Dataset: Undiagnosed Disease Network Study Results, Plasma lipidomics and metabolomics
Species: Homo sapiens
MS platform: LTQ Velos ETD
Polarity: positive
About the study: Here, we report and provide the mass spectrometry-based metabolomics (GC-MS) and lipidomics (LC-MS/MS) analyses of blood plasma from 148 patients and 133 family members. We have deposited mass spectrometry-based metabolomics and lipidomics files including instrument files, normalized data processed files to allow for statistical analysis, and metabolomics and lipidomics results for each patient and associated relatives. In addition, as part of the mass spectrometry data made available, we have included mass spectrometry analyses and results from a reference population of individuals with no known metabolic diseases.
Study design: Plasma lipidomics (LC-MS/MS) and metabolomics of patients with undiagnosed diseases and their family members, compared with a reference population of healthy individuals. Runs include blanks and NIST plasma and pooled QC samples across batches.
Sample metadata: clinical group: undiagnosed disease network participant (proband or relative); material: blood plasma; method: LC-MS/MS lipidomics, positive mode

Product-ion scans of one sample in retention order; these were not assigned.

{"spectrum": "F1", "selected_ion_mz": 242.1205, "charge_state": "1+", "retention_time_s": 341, "mz_values": [99.0828,105.1033,121.0097,135.9800,141.8254,149.0729,154.0262,156.8494,159.9349,179.0759,182.1693,184.2346,185.1842,196.1671,197.1676,199.1535,200.0868,201.1708,206.1761,207.1730,209.7954,214.1828,224.2278,225.2122], "intensity_values": [7.07,6.53,6.85,14.01,6.52,7.21,9.44,6.77,3.96,6.32,67.58,26.29,3.73,17.85,10.63,4.81,29.32,6.66,6.74,3.59,5.33,12.76,100.00,37.04]}

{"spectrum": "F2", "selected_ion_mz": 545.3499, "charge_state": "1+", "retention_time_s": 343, "mz_values": [142.9522,184.0719,185.0605,186.1127,186.9348,209.2255,264.8888,270.2434,283.0505,288.1748,296.1359,319.2907,321.2830,353.1390,355.4169,356.9291,371.0612,387.1757,401.1638,417.1436,434.1571,438.3819,443.2276,447.0934,451.1786,458.3154,460.4700,471.2247,482.1140,484.9721,487.1848,503.9359,509.4799,510.2107,526.1956,527.2704], "intensity_values": [17.79,21.97,42.19,13.42,12.67,4.47,5.11,7.20,8.14,7.97,6.17,6.77,7.18,5.77,7.73,6.50,7.73,23.33,27.73,8.06,5.83,6.77,5.86,11.33,25.90,7.34,18.69,10.04,5.76,13.83,12.01,5.38,6.52,4.64,53.22,100.00]}

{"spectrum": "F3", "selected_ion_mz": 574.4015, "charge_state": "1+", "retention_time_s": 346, "mz_values": [187.1659,207.0372,220.2679,226.1798,281.1515,300.9981,367.2375,369.2401,371.2617,431.1216,438.6680,444.2785,451.3344,452.7822,455.2092,459.3368,481.2820,484.5590,487.2879,488.2314,489.1208,513.8165,514.4673,515.1166,516.2338,517.8732,525.3935,529.1282,531.1273,537.5066,538.3232,539.2317,542.2595,556.1622,557.2645,564.7651], "intensity_values": [7.81,5.38,4.77,5.04,4.45,4.58,6.24,8.22,5.55,11.55,4.80,6.79,7.20,10.22,21.36,4.92,4.88,5.04,27.28,7.63,5.27,10.94,6.26,17.00,7.40,4.45,11.89,5.55,8.02,5.48,5.44,11.63,23.71,100.00,59.62,5.16]}

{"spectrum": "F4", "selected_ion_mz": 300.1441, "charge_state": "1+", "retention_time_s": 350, "mz_values": [81.0861,101.0625,116.9661,131.0919,138.0246,164.9923,167.9518,172.0579,191.2409,200.1168,205.2465,215.0553,223.2159,225.0970,226.1516,240.0927,240.9444,242.0912,247.0154,250.2812,254.2038,254.9871,264.2094,282.1436,283.1252], "intensity_values": [4.65,4.21,10.92,3.12,9.54,20.43,7.28,7.09,10.54,13.47,5.85,9.38,7.71,7.36,12.16,22.28,14.49,3.01,5.85,6.27,20.46,6.21,17.56,100.00,66.63]}

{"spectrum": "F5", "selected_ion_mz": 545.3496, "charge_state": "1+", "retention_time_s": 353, "mz_values": [126.0534,184.0738,185.0254,186.1977,187.1954,193.1760,223.2335,233.1595,309.3477,313.1396,329.1538,348.3788,357.1915,365.2624,369.2503,407.3788,411.2844,421.2217,429.1317,471.1281,483.1329,484.3961,485.2598,487.1413,508.0858,511.3761,513.2375,516.7206,526.3588,527.2295,528.0975], "intensity_values": [3.68,44.85,20.56,14.54,3.70,5.70,3.43,8.72,3.23,7.07,6.09,8.25,5.46,3.33,7.51,5.01,3.40,6.71,3.15,4.37,5.23,18.66,9.84,5.42,9.11,4.82,7.50,6.17,30.42,100.00,13.67]}

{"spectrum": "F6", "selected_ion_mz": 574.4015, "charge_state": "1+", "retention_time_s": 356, "mz_values": [175.8726,215.1356,271.0168,273.1091,295.2618,342.1303,351.3833,371.1179,375.1741,383.2848,384.2264,399.1815,408.3161,416.1165,419.3502,420.4153,431.0780,448.2375,449.3720,451.2982,452.3480,454.1323,471.5678,487.1760,488.2812,489.0753,514.3574,516.2888,525.4114,539.3699,540.2515,542.3040,546.2505,555.3278,556.3190,557.3719], "intensity_values": [9.05,8.43,6.92,5.87,6.60,11.61,9.96,6.15,5.93,5.95,7.33,15.89,7.04,10.61,9.34,23.27,31.27,12.54,18.15,39.39,46.35,13.29,7.22,100.00,35.20,21.32,13.35,8.89,7.20,24.87,6.26,14.95,18.42,30.45,82.63,59.76]}

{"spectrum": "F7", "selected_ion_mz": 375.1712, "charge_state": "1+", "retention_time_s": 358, "mz_values": [263.0469,319.1094,375.1724], "intensity_values": [44.07,100.00,65.23]}

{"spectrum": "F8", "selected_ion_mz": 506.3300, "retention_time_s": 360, "mz_values": [146.9818,184.0733,375.1721,376.1754,377.1783,431.2229,432.2374,433.2409,489.3041], "intensity_values": [6.60,35.33,5.07,34.23,56.30,3.47,28.08,100.00,75.73]}

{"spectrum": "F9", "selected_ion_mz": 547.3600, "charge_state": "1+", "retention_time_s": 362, "mz_values": [135.1743,175.1278,230.8667,267.1858,284.7776,305.0582,323.2260,327.1409,331.2207,355.2167,357.2577,361.8634,364.4373,382.9190,403.3568,411.0789,417.1661,431.2828,433.2307,449.1152,455.2151,457.1320,459.2032,473.2995,484.3365,486.5378,487.2184,488.2798,493.4607,503.3256,511.2689,515.3036,529.3140,530.3646,538.4589,547.3634], "intensity_values": [4.75,6.15,7.34,4.94,9.85,8.37,4.87,4.75,7.38,10.13,5.71,7.97,5.46,11.41,4.63,6.80,6.59,5.14,6.40,10.77,7.76,8.19,14.31,6.71,5.35,18.57,87.40,50.59,6.83,7.56,18.32,7.77,75.78,100.00,44.07,47.02]}

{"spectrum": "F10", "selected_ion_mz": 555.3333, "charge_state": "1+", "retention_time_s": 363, "mz_values": [267.2848,298.2626,309.0450,310.3258,313.2503,317.1930,327.0919,362.2165,367.1603,371.2003,383.2665,401.1881,411.2585,419.3364,435.4185,441.1940,457.1848,467.1441,469.9796,481.2555,482.0586,483.4041,492.4131,493.1782,495.2635,497.0854,499.1171,509.4144,512.2598,513.3361,519.4311,520.2929,537.2534,538.2310,546.7340,547.4442], "intensity_values": [6.27,3.30,3.50,3.20,22.53,4.34,5.15,4.21,6.66,4.24,3.22,4.65,5.01,4.61,3.74,7.17,12.43,9.15,5.65,6.84,3.83,4.72,3.74,7.72,13.31,10.94,4.19,6.04,3.60,4.03,4.43,4.50,100.00,18.49,15.62,6.47]}

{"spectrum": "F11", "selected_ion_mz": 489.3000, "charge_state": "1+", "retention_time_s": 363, "mz_values": [376.1717,377.1487,431.4027,432.2355,433.2111,472.2649], "intensity_values": [7.31,11.76,3.97,28.47,89.45,100.00]}

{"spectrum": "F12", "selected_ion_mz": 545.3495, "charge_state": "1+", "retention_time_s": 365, "mz_values": [184.0833,215.2721,236.1312,267.1884,270.2154,270.9654,357.1396,369.2413,383.3389,385.3874,402.4079,423.0980,430.9486,447.4070,460.1518,471.4156,472.5674,484.1367,485.1672,486.7486,491.4938,501.3273,525.5294,527.2780,529.1960], "intensity_values": [5.55,16.02,6.15,20.31,13.84,6.83,7.78,28.86,24.10,15.55,22.45,3.85,5.02,6.87,4.86,10.92,43.36,81.20,30.52,22.05,9.34,11.47,9.80,100.00,8.62]}

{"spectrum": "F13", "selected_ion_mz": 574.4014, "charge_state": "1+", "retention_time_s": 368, "mz_values": [243.2061,279.0511,385.1998,403.3163,419.2822,437.2207,439.0274,440.2533,449.5049,455.1028,461.2524,466.4327,471.4627,475.9990,477.1556,480.4803,481.4668,489.0492,490.2187,501.1275,511.4190,513.6609,514.4584,515.0651,516.1766,519.3260,524.8022,526.1246,529.5154,538.4321,539.3398,542.2407,555.5097,556.3831,557.3349,565.2106], "intensity_values": [9.58,10.61,16.28,9.78,14.24,15.00,14.69,16.37,15.67,9.26,11.99,13.05,11.70,10.34,17.76,36.56,45.21,33.95,11.51,13.60,12.72,24.79,17.71,10.85,44.53,10.69,12.79,15.64,18.34,24.53,12.24,23.36,44.98,100.00,78.84,21.65]}

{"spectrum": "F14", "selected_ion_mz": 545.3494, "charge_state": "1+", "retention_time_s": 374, "mz_values": [184.0273,185.0393,484.1690,485.1222,487.2341,509.3065,526.3561,527.3065,528.3329,545.3442], "intensity_values": [81.15,23.96,11.92,5.62,3.97,3.45,10.99,100.00,10.28,15.05]}

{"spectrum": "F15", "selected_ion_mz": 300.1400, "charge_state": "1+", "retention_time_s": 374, "mz_values": [94.0921,98.0770,157.0894,167.1141,171.0221,174.1342,186.1919,194.7849,208.1164,214.0918,240.1521,241.2834,244.2932,264.2050,265.2677,266.0273,272.9358,282.2114,283.2472,284.2740,285.1079], "intensity_values": [4.50,5.88,11.46,3.76,9.81,3.41,4.33,5.04,6.81,3.01,18.75,12.03,3.92,54.93,13.33,6.81,4.48,100.00,79.83,4.62,4.13]}

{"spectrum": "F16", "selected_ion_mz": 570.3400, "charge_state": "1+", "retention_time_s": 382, "mz_values": [104.1069,184.0734,185.0770,186.0777,227.2004,570.3484], "intensity_values": [5.83,100.00,31.54,18.12,8.89,3.72]}

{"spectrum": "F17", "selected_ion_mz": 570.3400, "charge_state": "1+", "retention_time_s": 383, "mz_values": [183.9682,184.9402,185.9677,227.1258,550.2915,551.2711,552.2310,553.2884], "intensity_values": [87.94,29.30,14.89,7.10,4.77,41.85,100.00,40.38]}

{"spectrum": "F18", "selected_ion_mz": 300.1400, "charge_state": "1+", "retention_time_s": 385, "mz_values": [133.0909,148.0803,164.0156,167.0102,168.1967,205.9170,210.0100,240.1482,253.9998,258.9360,264.0231,282.1879,283.1106,284.0315], "intensity_values": [8.28,4.04,4.57,5.33,3.51,4.21,3.39,24.34,9.83,3.96,7.20,100.00,58.84,9.29]}

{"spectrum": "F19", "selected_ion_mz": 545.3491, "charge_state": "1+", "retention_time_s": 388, "mz_values": [183.9986,184.9688,526.2607,527.2214], "intensity_values": [100.00,15.64,56.05,74.66]}

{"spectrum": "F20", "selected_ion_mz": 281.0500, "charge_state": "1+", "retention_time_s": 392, "mz_values": [121.9995,123.0688,134.9826,135.9275,141.8383,150.9662,152.8560,169.0219,179.0723,205.1461,206.1089,207.0147,210.9973,223.1864,235.1053,245.0699,263.0966,264.9549,266.9662], "intensity_values": [4.24,14.05,21.86,5.90,7.37,13.92,3.00,10.60,3.98,16.83,14.28,42.04,3.52,9.01,10.96,17.85,100.00,5.28,11.37]}

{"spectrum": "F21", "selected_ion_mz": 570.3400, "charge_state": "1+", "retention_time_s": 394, "mz_values": [104.1068,105.1101,167.9795,184.0733,185.0769,186.0778,509.2041,552.3353,570.3453], "intensity_values": [37.55,10.16,3.50,100.00,31.96,16.69,4.72,6.79,13.73]}

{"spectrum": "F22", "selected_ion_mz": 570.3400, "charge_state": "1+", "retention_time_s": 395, "mz_values": [184.0648,185.0499,509.1979,550.4875,551.3629,552.3345], "intensity_values": [26.54,7.68,3.49,4.34,100.00,87.79]}

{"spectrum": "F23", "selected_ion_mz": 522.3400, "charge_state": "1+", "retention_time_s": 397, "mz_values": [104.1067,184.0733,185.0769,186.0777,504.3356], "intensity_values": [3.31,100.00,41.75,29.39,3.87]}

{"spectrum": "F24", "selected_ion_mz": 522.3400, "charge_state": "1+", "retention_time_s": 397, "mz_values": [183.9930,184.9838,185.9736,502.2459,503.2900,504.2524], "intensity_values": [85.45,38.11,23.27,4.19,19.67,100.00]}

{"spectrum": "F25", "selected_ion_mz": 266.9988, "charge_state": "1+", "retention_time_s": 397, "mz_values": [122.0600,129.0729,145.1045,169.0858,183.0917,249.9857,251.0006], "intensity_values": [15.26,37.28,40.47,17.02,100.00,15.12,11.19]}

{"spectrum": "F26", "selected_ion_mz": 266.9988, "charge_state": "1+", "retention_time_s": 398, "mz_values": [102.0344,103.0840,109.0927,116.8493,121.0248,121.9413,123.0529,127.0290,129.0241,130.1273,139.0845,143.1263,145.0822,151.0577,165.1008,168.9834,176.0965,177.0090,177.9644,189.1761,191.0840,193.1416,197.1442,201.2534,203.2068,203.8310,208.0242,209.1493,211.1122,220.1512,225.1494,231.0756,239.1774,248.1198,249.1462,250.1795], "intensity_values": [6.65,5.26,3.66,3.19,5.93,3.57,22.39,4.01,7.81,9.61,6.16,4.20,8.08,8.81,5.82,34.30,48.54,15.30,6.07,5.37,8.69,3.23,10.83,7.49,7.59,4.01,4.74,13.31,19.59,3.92,13.44,21.48,4.17,20.12,100.00,7.95]}

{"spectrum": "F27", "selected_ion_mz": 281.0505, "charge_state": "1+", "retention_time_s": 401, "mz_values": [81.0918,149.0771,149.9370,150.9937,153.0271,167.0705,181.1675,187.0669,199.1088,205.1652,206.1766,207.0769,221.0141,234.1108,235.1990,244.1807,245.1415,262.2363,263.1484,267.0341,272.1148], "intensity_values": [4.82,8.59,12.43,5.17,3.62,3.43,4.87,3.23,3.20,23.54,20.94,24.94,9.36,3.36,18.75,7.68,25.27,3.02,100.00,3.83,10.38]}

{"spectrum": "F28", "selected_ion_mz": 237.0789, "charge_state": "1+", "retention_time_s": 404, "mz_values": [105.0148,109.0797,125.0910,150.9325,155.8621,162.9774,166.1683,168.9243,177.1445,179.1835,191.1804,201.2211,205.1230,209.1658,219.0543,220.1831], "intensity_values": [5.10,8.51,5.18,4.53,16.02,11.74,6.88,5.77,18.15,13.51,15.87,14.04,7.44,8.30,100.00,9.92]}

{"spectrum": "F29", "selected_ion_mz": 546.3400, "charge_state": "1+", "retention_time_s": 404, "mz_values": [104.1068,105.1101,184.0732,185.0770,186.0775,528.3345,546.3462], "intensity_values": [41.80,13.06,100.00,34.81,23.94,9.47,20.45]}

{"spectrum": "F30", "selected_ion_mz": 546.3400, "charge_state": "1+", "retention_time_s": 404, "mz_values": [183.9780,184.9881,185.9548,526.3334,527.2840,528.2426,529.2527], "intensity_values": [30.62,8.70,4.47,3.92,62.45,100.00,34.91]}

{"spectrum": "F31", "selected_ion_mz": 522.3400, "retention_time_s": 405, "mz_values": [104.1068,105.1102,184.0733,185.0770,186.0777,504.3351,522.3459], "intensity_values": [45.14,13.78,100.00,37.79,25.07,16.58,71.97]}

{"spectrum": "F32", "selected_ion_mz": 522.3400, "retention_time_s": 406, "mz_values": [184.0356,185.0650,186.0093,502.3613,503.3367,504.3287], "intensity_values": [23.73,11.47,6.20,4.58,26.56,100.00]}

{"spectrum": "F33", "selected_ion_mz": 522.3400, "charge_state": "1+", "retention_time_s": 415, "mz_values": [104.1068,105.1101,184.0732,185.0768,186.0777,504.3358,522.3458], "intensity_values": [44.68,13.75,100.00,37.60,27.78,11.88,30.37]}

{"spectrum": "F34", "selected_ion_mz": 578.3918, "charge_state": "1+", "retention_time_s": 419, "mz_values": [147.0436,165.0836,211.1815,279.3358,349.3432,403.3144,421.3746,520.3392,541.5217,542.4875,559.4573,560.4495], "intensity_values": [6.30,6.53,4.06,4.64,3.25,5.19,5.08,100.00,5.47,3.30,33.86,26.64]}

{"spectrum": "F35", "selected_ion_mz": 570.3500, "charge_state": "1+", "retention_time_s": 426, "mz_values": [183.9630,371.1264,509.1737,510.1747,511.1880,551.4953,552.2602,553.3018], "intensity_values": [82.67,16.77,6.06,33.15,17.20,5.86,100.00,51.76]}

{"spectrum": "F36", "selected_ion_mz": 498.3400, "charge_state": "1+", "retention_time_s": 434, "mz_values": [104.1067,184.0733,185.0770,186.0777,498.3456], "intensity_values": [4.22,100.00,39.43,33.54,3.75]}

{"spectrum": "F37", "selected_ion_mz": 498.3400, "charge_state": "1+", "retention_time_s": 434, "mz_values": [184.0546,185.0399,186.0590,478.3373,479.3220,480.3295], "intensity_values": [91.60,43.04,25.27,4.29,37.21,100.00]}

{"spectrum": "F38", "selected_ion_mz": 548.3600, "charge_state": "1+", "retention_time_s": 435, "mz_values": [183.9903,184.9859,186.0703,528.3229,529.2924,530.2555], "intensity_values": [31.54,11.01,4.49,3.63,69.29,100.00]}

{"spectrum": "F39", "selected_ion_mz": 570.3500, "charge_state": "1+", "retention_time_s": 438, "mz_values": [183.9995,371.1465,510.2118,511.2068,552.2589,553.3362], "intensity_values": [19.01,8.15,15.77,9.58,100.00,26.98]}

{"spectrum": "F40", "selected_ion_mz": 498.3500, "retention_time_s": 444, "mz_values": [104.1068,105.1102,167.9801,184.0733,185.0770,186.0777,480.3346,498.3457], "intensity_values": [16.21,5.78,3.12,100.00,42.33,33.23,6.07,23.66]}
